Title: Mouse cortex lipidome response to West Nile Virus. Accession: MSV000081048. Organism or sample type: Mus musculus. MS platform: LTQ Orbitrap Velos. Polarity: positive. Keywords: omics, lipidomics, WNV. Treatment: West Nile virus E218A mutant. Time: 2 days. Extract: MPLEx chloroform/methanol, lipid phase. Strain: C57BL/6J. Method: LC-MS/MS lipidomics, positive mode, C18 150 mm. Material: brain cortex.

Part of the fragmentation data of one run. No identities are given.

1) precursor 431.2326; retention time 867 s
318.8861	11
320.8936	20
375.1530	100

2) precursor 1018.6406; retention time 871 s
513.8013	4
531.2272	100
532.3045	72
551.6775	6
714.2675	7
718.0081	5
752.2744	5
831.3461	6
847.1063	7
856.5580	7
871.4246	10
931.2860	23
933.3237	11
934.2460	4
935.0330	7
954.7040	6
958.1604	4
959.3622	8
960.2191	4
982.5079	6
1000.3302	13
1001.5782	11

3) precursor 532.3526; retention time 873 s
319.1086	5
375.1708	100
431.2334	81
487.2958	29
532.3533	5

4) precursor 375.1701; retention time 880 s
263.0460	49
319.1086	100
375.1709	54

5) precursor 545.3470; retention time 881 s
124.9996	5
184.0728	100
185.0765	37
186.0772	24

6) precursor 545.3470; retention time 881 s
184.1211	18
185.0503	12
186.0728	9
221.0849	4
528.4218	100
529.1680	4

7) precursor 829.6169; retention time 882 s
223.9927	9
359.0317	13
447.1895	8
450.5206	17
495.5221	10
518.7328	16
519.4844	13
532.2762	7
551.4268	10
625.1884	9
644.8576	16
651.7058	5
652.5793	13
673.6777	5
680.7206	9
709.4957	15
714.3916	6
726.3680	5
742.5857	5
775.7467	10
793.6287	27
811.5909	100
821.0995	23

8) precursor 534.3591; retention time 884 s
375.1704	17
376.1740	72
377.1770	83
431.2342	4
432.2366	46
433.2396	100
488.2986	7
489.3022	42
534.3589	8

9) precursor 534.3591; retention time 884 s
432.2533	7
433.2543	16
488.3634	19
489.3095	100

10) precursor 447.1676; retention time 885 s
259.0144	42
335.1646	10
391.1960	100

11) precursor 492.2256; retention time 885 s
147.1166	5
161.0359	92
179.0464	33
241.0619	7
259.0125	41
335.0436	74
391.1061	100
447.1690	74

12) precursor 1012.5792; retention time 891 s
344.3164	27
350.2935	35
386.3184	15
407.2299	36
458.4269	13
466.0312	39
477.3475	16
486.1852	21
531.3651	40
547.3722	31
590.6501	16
624.7635	21
725.4114	40
827.6337	22
862.7518	40
865.7136	31
868.2523	14
872.7346	20
909.6930	14
921.5688	47
924.6361	31
925.6289	52
954.3964	24
956.5948	59
957.7080	30
969.8385	63
970.7170	15
994.6265	100

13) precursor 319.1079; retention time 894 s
263.0461	100
319.1087	37

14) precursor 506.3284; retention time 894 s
120.9655	9
127.8292	5
146.0897	4
165.1533	5
227.0008	4
263.0362	6
375.1622	10
376.1740	46
377.1768	84
386.2738	13
408.2564	19
432.2370	24
433.2401	100
437.9383	6
444.3992	4
489.3015	55

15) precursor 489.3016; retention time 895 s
320.1123	7
321.1136	7
375.1715	10
376.1742	61
377.1768	100
432.2363	12
433.2403	41
489.3060	5

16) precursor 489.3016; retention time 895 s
376.2847	10
377.1773	11
401.0544	4
432.1917	34
433.1931	100

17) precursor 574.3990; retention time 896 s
389.2592	100
403.1801	11
445.1603	4
485.2594	4
487.2268	14
511.3120	6
522.7054	5
529.4077	62
556.2963	32
565.3983	7

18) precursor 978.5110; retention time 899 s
295.2863	24
353.3815	18
386.2565	27
407.4142	25
478.3610	57
527.1841	52
531.1809	32
590.0753	17
632.4645	16
646.5425	42
648.8473	23
663.7721	23
699.2772	21
793.6759	43
822.3754	50
836.4696	80
869.4010	54
889.4749	37
893.5514	21
916.2097	41
918.9907	26
919.7164	22
931.5492	44
944.0304	49
960.1201	66
960.7703	100
961.6628	58
962.6184	37

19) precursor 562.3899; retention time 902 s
438.3781	14
451.3081	27
452.0573	16
490.5098	46
501.3083	60
506.3133	100
521.3329	12

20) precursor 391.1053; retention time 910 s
160.9655	21
335.0141	100

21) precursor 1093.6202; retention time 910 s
167.9791	30
206.1760	4
320.3529	4
485.2026	45
509.2026	52
546.2543	100
570.2540	100
991.5096	4

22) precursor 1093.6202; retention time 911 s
485.2323	13
509.2955	15
546.3149	38
570.2875	48
971.5837	5
1032.5210	100
1033.7816	4

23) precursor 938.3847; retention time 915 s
406.2236	6
426.3602	7
495.5157	22
548.1514	7
551.5759	11
577.3825	9
590.3173	26
619.4188	6
642.7209	11
672.6321	8
692.5249	7
708.5487	8
723.5750	13
819.6471	6
853.1338	16
877.8065	15
879.5024	90
883.6874	5
888.5795	38
900.4010	13
902.5612	27
906.8169	16
919.5488	41
920.6586	100
921.6213	20

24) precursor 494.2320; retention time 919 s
184.0654	42
334.3649	5
335.3725	5
340.1154	5
438.2817	4
449.1709	67
462.3889	4
476.3761	100

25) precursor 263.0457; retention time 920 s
123.1042	6
147.1048	4
149.1512	8
151.1165	11
161.1143	5
163.1898	5
165.2014	12
189.1599	4
245.2330	100

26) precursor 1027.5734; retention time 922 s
361.2172	17
385.3408	6
502.2649	40
508.3761	14
526.2828	100

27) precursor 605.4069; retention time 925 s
137.0756	4
149.1672	6
151.1092	6
153.1584	6
165.1179	6
247.2363	24
265.1744	100
266.2158	4
267.2009	39
321.1565	9
323.3576	5
503.3596	5
517.0199	5
531.5892	23
544.2813	4
545.2404	9
546.3735	8
547.3344	28
549.5338	5
587.4199	38
588.4339	5

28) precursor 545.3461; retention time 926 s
104.1068	58
105.1100	10
184.0727	100
185.0764	17
527.3308	8
545.3409	12

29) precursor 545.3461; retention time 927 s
183.9905	30
526.3415	100
527.3377	63

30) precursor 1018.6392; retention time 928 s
499.1737	24
509.2888	11
522.2535	18
531.2323	50
532.2947	100
634.4590	13
758.5782	23
896.7314	10
914.6145	11
968.6055	5
981.3455	19
1000.3291	5

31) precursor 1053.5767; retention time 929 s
386.0518	6
509.0870	47
510.2654	5
526.3688	52
527.2186	100
528.4915	63
531.7484	17
691.6037	17
870.5950	26
886.8441	22
912.7712	17
930.6559	14
966.3828	17
992.4125	15
1013.7133	23
1035.7532	21
1037.2787	29

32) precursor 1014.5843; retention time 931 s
227.1147	10
411.0701	10
497.5074	27
501.4285	31
505.1876	62
526.3950	12
528.2949	13
541.5346	24
550.4415	32
574.2741	36
577.6948	14
617.4199	14
637.3788	35
647.0292	47
662.7703	11
705.1896	29
776.5486	31
794.9033	18
920.4547	22
923.6947	16
939.5695	24
955.5042	21
958.3662	9
995.8988	31
996.6907	100

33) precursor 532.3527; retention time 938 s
319.1088	4
375.1709	100
431.2334	84
487.2958	30
532.3532	5

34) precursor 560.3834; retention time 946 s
487.3956	7
497.4070	45
499.3076	8
502.2680	100
515.3298	21
525.4008	6
542.5423	13
543.3995	11

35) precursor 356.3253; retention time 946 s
90.0894	5
228.2624	9
268.1815	8
282.1921	19
313.3296	46
320.2842	100
338.2875	37
339.3416	34
340.2743	24

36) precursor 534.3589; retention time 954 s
194.9789	8
255.2993	5
316.1076	4
432.2830	14
433.2206	32
488.4022	16
489.4261	100
516.3740	20

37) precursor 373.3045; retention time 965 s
209.1328	24
258.1328	34
259.1925	14
270.2959	7
284.2530	12
297.1904	23
329.2553	21
337.3003	35
345.2147	20
355.2980	100
356.2989	15

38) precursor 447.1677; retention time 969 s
177.0468	5
215.0607	9
223.0213	12
241.0188	6
258.9394	21
271.1656	10
279.0535	20
335.0927	62
391.0653	100

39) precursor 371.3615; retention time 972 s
131.0805	5
143.0767	7
146.9980	10
183.0124	7
195.0486	15
197.8231	5
203.0910	26
213.2070	5
237.1374	4
241.1798	12
259.1992	100
269.0769	7
282.9622	8
287.2528	8
298.2757	10
308.3275	18
311.2163	9
314.2277	4
315.1843	12
321.2631	6
325.3069	15
326.3126	14
329.0354	57
343.0136	6
353.2180	51
354.3840	21
355.1279	47
356.2002	6

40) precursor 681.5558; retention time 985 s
172.1745	9
195.0160	10
198.2438	7
212.1412	16
259.2217	11
269.2444	7
276.2254	31
277.1823	18
278.2873	23
282.1330	57
294.2567	100
296.2202	10
312.2986	10
352.2684	35
353.2461	22
386.4319	13
416.4999	7
449.3920	17
487.3903	24
505.5211	11
525.5360	19
581.5770	17
587.5108	11
605.4991	39
620.2485	11
623.3851	60
663.4986	15
664.3124	9

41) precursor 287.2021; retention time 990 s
159.0987	7
173.1427	10
174.9672	5
177.0029	46
183.1055	4
185.0748	6
187.1277	6
217.1926	7
225.1291	6
227.2111	41
230.9190	5
241.1114	26
245.2153	25
251.1727	60
269.2414	100

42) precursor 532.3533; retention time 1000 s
375.1710	100
431.2336	79
487.2960	28
532.3552	5

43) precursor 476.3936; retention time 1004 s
340.2725	25
341.1925	4
413.2679	100
413.9033	4
431.2663	81
458.2893	6
459.2961	12

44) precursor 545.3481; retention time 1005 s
104.1068	45
105.1103	7
124.9992	6
184.0728	100
185.0766	23
250.1408	6
318.2391	12
415.2906	5

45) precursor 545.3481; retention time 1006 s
184.0499	18
185.0458	4
318.3367	7
415.2497	5
428.3577	4
441.3316	9
459.3683	11
485.2372	78
486.7385	4
500.2077	9
510.2897	5
526.5247	6
527.3492	100
528.3110	18

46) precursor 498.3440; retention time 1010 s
104.1068	6
184.0728	100
185.0765	39
186.0772	31

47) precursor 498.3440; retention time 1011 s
183.9855	70
184.9897	34
185.9861	27
478.3127	6
480.3394	100

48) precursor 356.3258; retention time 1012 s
131.9733	43
180.1405	10
255.1632	13
267.0289	15
268.1187	32
299.2061	31
300.2005	58
310.3434	62
311.1664	21
328.4015	34
339.1823	100

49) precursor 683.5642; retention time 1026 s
172.1393	12
198.0566	52
210.2404	13
212.0574	12
228.1014	30
230.1335	36
269.2080	45
276.2259	12
280.2554	100
294.1716	75
295.2596	17
386.3712	34
400.2945	14
507.1460	13
511.3818	17
518.4161	17
521.5242	12
571.4847	14
580.3223	18
585.5065	29
589.4005	18
603.2090	14
607.6131	96
625.4698	93
633.5410	18
665.5027	79
666.6058	16
675.1306	12

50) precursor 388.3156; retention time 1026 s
138.1791	20
165.9147	22
357.3996	21
388.3158	100

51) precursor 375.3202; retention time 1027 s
263.0457	47
270.2390	5
319.1084	100
